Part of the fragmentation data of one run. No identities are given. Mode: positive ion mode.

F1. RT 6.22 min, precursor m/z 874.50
274.091  56 / 760.419  34 / 786.354  35 / 850.918  36 / 854.408  50 / 858.730  36 / 859.370  36 / 859.459  63 / 861.326  54 / 862.475  81 / 864.318  36 / 866.382  54 / 872.299  36 / 872.545  100

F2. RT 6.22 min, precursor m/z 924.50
902.719  58 / 902.944  41 / 906.223  41 / 906.419  41 / 907.747  37 / 908.018  41 / 910.232  41 / 910.480  58 / 914.413  100 / 916.412  41 / 918.504  50 / 922.014  67 / 922.373  58 / 922.973  42

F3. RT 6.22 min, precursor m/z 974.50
112.895  31 / 951.476  41 / 951.794  46 / 956.429  44 / 957.136  56 / 957.475  83 / 957.825  93 / 958.142  100 / 958.492  51 / 959.173  34 / 959.670  34 / 964.098  29 / 965.489  47 / 969.956  68

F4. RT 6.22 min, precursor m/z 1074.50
628.478  7 / 911.562  9 / 1051.806  9 / 1054.923  9 / 1057.047  100 / 1057.553  83 / 1058.062  64 / 1058.306  19 / 1058.564  10 / 1059.050  12 / 1059.420  14 / 1060.449  21 / 1068.045  27 / 1068.552  37

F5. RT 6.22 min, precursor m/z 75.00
53.003  6 / 53.039  2 / 55.055  4 / 58.066  4 / 59.050  100 / 60.051  9 / 61.039  20 / 65.037  3 / 69.045  10 / 70.066  4

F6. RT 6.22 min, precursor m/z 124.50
58.066  75 / 59.051  19 / 59.073  29 / 65.039  11 / 70.066  13 / 72.082  10 / 77.038  8 / 91.055  12 / 93.062  7 / 104.107  13 / 118.087  100 / 119.089  12 / 120.085  7 / 121.029  7

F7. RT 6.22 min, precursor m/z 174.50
69.068  23 / 70.064  21 / 84.080  22 / 86.096  100 / 91.053  16 / 103.052  20 / 105.068  22 / 107.047  19 / 120.081  35 / 127.121  66 / 132.101  17 / 133.063  23 / 156.100  17 / 162.112  21

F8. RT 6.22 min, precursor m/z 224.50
85.028  52 / 89.059  18 / 132.079  13 / 133.084  15 / 149.022  28 / 159.066  16 / 160.075  100 / 161.077  16 / 165.052  15 / 173.080  21 / 173.128  16 / 203.052  19 / 205.158  34 / 218.127  35

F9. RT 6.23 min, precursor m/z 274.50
89.060  3 / 104.106  4 / 121.029  4 / 125.000  4 / 133.087  5 / 149.025  100 / 150.029  15 / 161.097  4 / 205.089  7 / 223.091  3 / 239.151  12 / 253.129  4 / 258.111  7 / 261.133  15

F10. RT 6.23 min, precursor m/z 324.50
84.082  34 / 160.077  37 / 173.132  100 / 175.123  37 / 197.925  69 / 218.128  46 / 263.159  45 / 301.135  37 / 303.143  43 / 304.141  37 / 305.064  77 / 309.143  43 / 311.161  43 / 321.152  44

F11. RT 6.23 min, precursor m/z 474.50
147.066  30 / 207.033  31 / 221.084  37 / 281.052  36 / 341.016  100 / 342.017  33 / 369.120  43 / 429.088  41 / 430.091  33 / 431.081  28 / 445.120  99 / 446.117  55 / 447.116  51 / 462.150  33

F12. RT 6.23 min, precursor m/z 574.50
112.895  14 / 221.078  25 / 296.107  15 / 371.102  20 / 412.134  17 / 534.198  27 / 551.213  15 / 561.244  100 / 562.249  40 / 563.257  20 / 563.294  15 / 565.179  15 / 566.260  12 / 568.268  18

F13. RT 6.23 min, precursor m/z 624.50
221.082  19 / 281.051  11 / 295.104  11 / 355.070  79 / 356.073  30 / 357.072  23 / 358.071  10 / 415.039  12 / 610.183  100 / 611.185  68 / 612.188  46 / 613.192  16 / 615.132  10 / 619.265  12

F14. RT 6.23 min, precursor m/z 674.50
221.082  49 / 281.046  41 / 341.029  98 / 355.069  69 / 429.081  100 / 430.088  39 / 431.084  54 / 561.994  42 / 580.684  34 / 655.330  36 / 656.355  72 / 664.835  48 / 670.366  66 / 671.318  30

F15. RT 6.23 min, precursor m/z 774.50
754.326  51 / 757.001  54 / 757.348  46 / 758.219  95 / 758.282  38 / 759.031  51 / 759.214  61 / 759.376  46 / 760.213  100 / 761.222  51 / 764.409  39 / 768.374  46 / 768.668  56 / 772.301  88

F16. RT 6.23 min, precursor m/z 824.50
221.091  36 / 302.745  33 / 355.076  73 / 802.707  36 / 803.771  45 / 805.371  100 / 807.383  72 / 809.933  36 / 812.052  73 / 813.038  64 / 814.432  45 / 817.716  36 / 819.057  46 / 820.181  36

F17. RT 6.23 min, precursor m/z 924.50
112.895  30 / 901.420  45 / 906.247  100 / 906.453  50 / 908.220  50 / 908.416  67 / 911.473  45 / 914.413  50 / 918.397  28 / 920.375  34 / 921.344  42 / 921.990  45 / 922.044  45 / 922.476  28

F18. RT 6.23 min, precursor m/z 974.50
950.993  17 / 951.123  19 / 951.468  25 / 951.824  18 / 957.492  39 / 957.826  100 / 958.159  43 / 958.512  23 / 958.809  18 / 959.143  28 / 965.121  21 / 965.458  27 / 970.146  18 / 970.835  19

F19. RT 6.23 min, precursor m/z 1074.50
930.221  7 / 1051.073  9 / 1054.451  11 / 1054.902  7 / 1055.308  13 / 1056.262  13 / 1057.050  100 / 1057.552  63 / 1058.061  49 / 1059.041  5 / 1059.570  7 / 1068.038  18 / 1068.567  23 / 1070.032  5

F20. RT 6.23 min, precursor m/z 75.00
53.002  13 / 53.039  5 / 55.055  6 / 56.049  5 / 58.028  4 / 58.869  5 / 59.050  100 / 60.047  10 / 60.081  5 / 61.039  10 / 65.040  4 / 69.045  12 / 72.045  4 / 72.080  4

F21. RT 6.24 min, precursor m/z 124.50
55.053  8 / 58.065  74 / 59.048  21 / 59.073  25 / 65.038  11 / 70.064  11 / 73.064  12 / 77.037  11 / 104.107  8 / 114.089  9 / 118.086  100 / 119.087  7 / 121.030  7 / 121.087  7

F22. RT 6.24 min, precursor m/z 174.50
69.070  15 / 70.066  16 / 71.062  12 / 86.097  100 / 120.081  38 / 127.123  70 / 132.102  16 / 133.064  17 / 135.042  19 / 149.023  39 / 155.116  16 / 156.101  16 / 162.112  23 / 163.041  17

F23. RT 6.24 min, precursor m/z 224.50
85.028  66 / 89.060  19 / 91.053  16 / 117.060  17 / 118.066  17 / 146.063  15 / 149.024  45 / 159.068  25 / 160.077  100 / 161.078  19 / 173.081  15 / 203.054  18 / 205.160  39 / 218.131  23

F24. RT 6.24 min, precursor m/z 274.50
57.070  5 / 89.061  6 / 104.108  9 / 121.028  6 / 125.003  4 / 133.086  7 / 149.024  100 / 150.028  12 / 205.086  5 / 207.124  5 / 239.148  14 / 253.128  4 / 258.112  6 / 261.132  11

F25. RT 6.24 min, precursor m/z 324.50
112.894  49 / 173.129  100 / 192.141  38 / 197.926  57 / 199.170  45 / 203.051  46 / 281.028  50 / 301.136  59 / 304.157  45 / 305.066  71 / 311.158  53 / 313.186  64 / 317.117  40 / 319.132  40

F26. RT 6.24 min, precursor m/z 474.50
73.046  15 / 147.063  32 / 207.033  42 / 221.086  34 / 281.055  25 / 324.986  14 / 341.023  100 / 342.020  17 / 343.019  23 / 369.128  16 / 429.085  47 / 445.121  47 / 446.123  23 / 447.121  20

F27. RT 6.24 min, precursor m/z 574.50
112.895  43 / 219.047  35 / 221.082  47 / 222.082  30 / 402.983  38 / 470.999  34 / 522.658  57 / 552.222  55 / 558.819  56 / 561.057  29 / 561.260  82 / 562.250  100 / 564.602  37 / 571.279  30

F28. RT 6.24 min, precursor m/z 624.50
221.085  25 / 267.000  14 / 281.056  19 / 295.108  9 / 355.071  100 / 356.072  45 / 357.074  19 / 358.074  9 / 371.107  9 / 400.997  9 / 610.181  84 / 611.195  57 / 612.190  43 / 613.187  18

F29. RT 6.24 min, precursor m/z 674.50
73.048  16 / 219.023  20 / 266.996  17 / 341.019  55 / 355.065  26 / 429.089  100 / 430.094  40 / 431.080  26 / 433.071  20 / 558.572  16 / 560.971  17 / 626.802  17 / 660.463  18 / 664.286  18

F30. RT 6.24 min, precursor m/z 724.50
705.038  100 / 705.372  59 / 705.710  48 / 706.038  23 / 706.372  19 / 712.366  26 / 713.030  20 / 718.363  19 / 718.623  18 / 718.721  20 / 718.864  14 / 719.051  33 / 719.380  35 / 719.697  17

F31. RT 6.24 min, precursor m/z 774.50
751.328  53 / 752.344  57 / 753.352  40 / 754.329  40 / 758.225  100 / 759.059  30 / 759.213  85 / 759.381  30 / 760.040  32 / 760.213  38 / 761.207  68 / 761.655  42 / 766.312  42 / 772.729  58

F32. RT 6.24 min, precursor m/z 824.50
802.675  22 / 803.740  34 / 804.065  27 / 804.129  41 / 804.401  50 / 805.350  36 / 808.030  23 / 819.074  34 / 820.364  32 / 821.436  18 / 821.720  41 / 821.849  18 / 822.402  18 / 822.667  100

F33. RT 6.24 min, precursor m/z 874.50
274.085  54 / 744.353  100 / 762.345  56 / 764.346  51 / 832.311  47 / 856.936  48 / 857.430  48 / 861.771  48 / 862.360  48 / 863.057  48 / 864.501  48 / 866.728  48 / 868.284  60 / 870.195  72

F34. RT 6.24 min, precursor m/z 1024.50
1002.773  100 / 1003.470  55 / 1004.416  50 / 1005.511  78 / 1007.115  100 / 1007.429  100 / 1010.473  50 / 1011.525  100 / 1012.158  100 / 1014.901  45 / 1015.126  56 / 1016.089  45 / 1018.432  45 / 1020.506  45

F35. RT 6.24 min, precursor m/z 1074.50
1051.793  10 / 1052.174  13 / 1052.428  26 / 1054.263  14 / 1057.038  100 / 1057.549  61 / 1058.043  72 / 1058.548  18 / 1060.849  17 / 1060.959  10 / 1065.901  11 / 1068.027  15 / 1068.520  23 / 1072.467  12

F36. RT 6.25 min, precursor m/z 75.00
50.017  3 / 51.021  4 / 53.002  13 / 53.037  2 / 55.055  7 / 56.052  3 / 58.067  5 / 59.050  100 / 60.050  8 / 61.039  13 / 63.027  3 / 65.040  3 / 69.046  22 / 73.060  2

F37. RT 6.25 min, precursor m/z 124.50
58.064  52 / 59.048  29 / 59.072  15 / 65.038  14 / 70.064  7 / 77.037  9 / 79.051  8 / 91.052  6 / 93.031  7 / 114.090  8 / 118.085  100 / 119.087  12 / 120.080  8 / 121.029  9

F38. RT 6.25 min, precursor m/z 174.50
69.070  24 / 70.066  29 / 71.059  21 / 86.098  100 / 91.055  25 / 115.056  21 / 118.066  38 / 120.082  51 / 127.124  98 / 132.102  29 / 146.060  41 / 149.025  34 / 156.106  21 / 162.112  28

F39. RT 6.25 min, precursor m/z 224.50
85.028  33 / 115.056  25 / 117.061  26 / 118.066  54 / 132.081  24 / 133.086  25 / 143.072  27 / 144.081  27 / 146.060  72 / 149.024  28 / 160.076  74 / 188.071  100 / 205.160  23 / 218.130  28

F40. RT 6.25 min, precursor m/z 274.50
89.061  4 / 103.040  3 / 104.107  5 / 121.029  3 / 125.000  4 / 133.089  6 / 149.025  100 / 150.028  17 / 205.088  6 / 221.107  4 / 239.149  14 / 253.131  6 / 258.112  10 / 261.135  13

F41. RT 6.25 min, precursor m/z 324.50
173.126  48 / 199.167  31 / 203.053  33 / 301.140  56 / 303.135  47 / 305.064  100 / 310.140  26 / 311.063  25 / 311.164  50 / 312.165  28 / 313.188  40 / 315.082  38 / 318.122  24 / 319.137  27

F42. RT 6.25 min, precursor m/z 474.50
147.067  29 / 207.032  20 / 221.088  32 / 295.105  25 / 341.021  73 / 342.021  29 / 369.125  32 / 429.091  71 / 430.091  37 / 445.124  100 / 446.117  37 / 447.122  25 / 460.172  20 / 462.156  22

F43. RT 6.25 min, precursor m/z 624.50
221.085  17 / 267.000  14 / 281.055  13 / 295.106  9 / 355.067  56 / 356.070  32 / 357.068  18 / 400.978  10 / 577.146  8 / 610.183  100 / 611.182  62 / 612.192  45 / 613.170  19 / 614.177  9

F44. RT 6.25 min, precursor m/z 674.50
221.077  29 / 281.011  39 / 341.019  66 / 342.007  46 / 355.077  70 / 356.076  37 / 401.001  30 / 429.087  100 / 430.082  79 / 431.085  39 / 650.653  50 / 653.311  50 / 666.333  32 / 670.349  38

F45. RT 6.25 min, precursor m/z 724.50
705.040  100 / 705.368  97 / 705.705  48 / 706.046  34 / 708.366  18 / 712.362  28 / 713.024  18 / 717.699  18 / 718.022  25 / 718.716  61 / 719.040  66 / 719.130  20 / 719.376  55 / 719.712  18

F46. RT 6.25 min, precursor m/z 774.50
112.898  36 / 281.014  52 / 427.081  41 / 658.336  45 / 705.387  55 / 751.678  57 / 753.340  66 / 754.334  42 / 758.241  88 / 759.252  73 / 760.219  60 / 763.395  100 / 764.407  67 / 767.344  54

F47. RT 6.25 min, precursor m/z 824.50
112.895  51 / 281.012  100 / 800.884  56 / 803.692  37 / 806.714  37 / 807.407  41 / 808.126  60 / 814.264  30 / 815.675  57 / 816.764  53 / 817.005  45 / 819.395  38 / 820.833  60 / 821.396  30

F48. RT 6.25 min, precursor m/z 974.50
951.488  52 / 952.147  21 / 956.809  20 / 957.477  100 / 957.826  61 / 958.157  58 / 958.476  71 / 964.811  30 / 965.146  33 / 968.492  20 / 970.107  28 / 971.125  27 / 972.154  25 / 972.468  32

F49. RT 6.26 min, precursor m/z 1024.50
281.010  43 / 977.233  49 / 1002.428  56 / 1003.430  43 / 1004.740  43 / 1007.590  49 / 1010.503  71 / 1010.771  57 / 1011.837  100 / 1012.846  43 / 1014.380  64 / 1016.459  50 / 1017.476  57 / 1018.499  75

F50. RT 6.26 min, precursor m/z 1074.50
281.009  17 / 1052.448  21 / 1055.545  18 / 1057.045  90 / 1057.537  100 / 1058.061  39 / 1058.539  32 / 1062.952  22 / 1063.095  14 / 1065.454  14 / 1066.407  13 / 1068.066  11 / 1068.520  36 / 1072.348  22

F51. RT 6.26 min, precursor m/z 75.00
51.021  3 / 53.001  10 / 53.036  3 / 55.053  2 / 58.065  2 / 59.048  100 / 60.047  3 / 61.037  19 / 65.038  7 / 69.044  12 / 70.061  4 / 71.050  3

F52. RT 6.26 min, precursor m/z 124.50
58.066  85 / 59.049  21 / 59.073  34 / 65.039  13 / 70.066  10 / 72.081  10 / 73.064  11 / 77.039  8 / 79.055  9 / 115.053  9 / 117.064  12 / 118.086  100 / 119.088  9 / 121.028  12

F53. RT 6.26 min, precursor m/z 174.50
86.097  79 / 91.055  28 / 115.056  42 / 116.062  26 / 117.060  22 / 118.066  86 / 120.082  31 / 127.125  57 / 130.079  20 / 132.100  24 / 142.064  27 / 143.074  44 / 144.081  42 / 146.061  100

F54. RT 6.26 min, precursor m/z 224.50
115.055  20 / 117.060  18 / 118.066  60 / 130.065  15 / 132.082  21 / 143.075  21 / 144.082  37 / 146.061  100 / 147.065  18 / 159.092  18 / 160.077  27 / 170.061  16 / 188.072  89 / 189.075  20

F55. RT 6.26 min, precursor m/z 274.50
57.068  4 / 89.057  6 / 104.106  9 / 124.998  5 / 133.085  7 / 149.022  100 / 150.025  11 / 205.085  5 / 221.018  4 / 239.148  14 / 253.125  7 / 258.110  11 / 261.132  24 / 265.034  7

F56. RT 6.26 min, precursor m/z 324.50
160.079  23 / 173.128  100 / 197.931  25 / 209.016  22 / 249.063  36 / 251.003  23 / 253.004  21 / 265.037  71 / 281.017  22 / 301.143  39 / 303.139  44 / 305.065  38 / 315.088  27 / 321.165  34

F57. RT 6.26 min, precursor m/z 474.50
147.065  22 / 221.084  28 / 249.062  31 / 265.037  42 / 281.010  24 / 281.054  26 / 341.019  78 / 342.020  20 / 369.123  28 / 429.090  64 / 444.153  19 / 445.117  100 / 446.123  27 / 447.116  29

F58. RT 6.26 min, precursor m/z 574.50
249.062  33 / 265.037  77 / 281.008  100 / 296.068  36 / 297.106  32 / 355.068  30 / 411.117  37 / 522.209  28 / 552.290  27 / 557.092  48 / 561.257  64 / 562.296  25 / 565.050  25 / 567.046  29

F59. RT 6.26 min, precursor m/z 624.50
221.083  23 / 265.035  13 / 267.000  16 / 281.006  24 / 281.047  14 / 355.068  100 / 356.068  32 / 357.071  22 / 358.072  19 / 610.187  59 / 611.187  36 / 612.188  38 / 613.184  12 / 614.210  11

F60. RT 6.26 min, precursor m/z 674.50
221.084  23 / 265.036  70 / 281.008  100 / 341.022  46 / 356.076  44 / 429.093  55 / 430.104  34 / 565.046  41 / 651.990  25 / 654.151  34 / 656.326  34 / 661.853  25 / 667.329  25 / 672.325  32

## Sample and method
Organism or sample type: Homo sapiens
Mass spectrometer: TripleTOF 5600+
Clinical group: NASH without carcinoma
Material: serum
Method: SWATH positive mode
Title: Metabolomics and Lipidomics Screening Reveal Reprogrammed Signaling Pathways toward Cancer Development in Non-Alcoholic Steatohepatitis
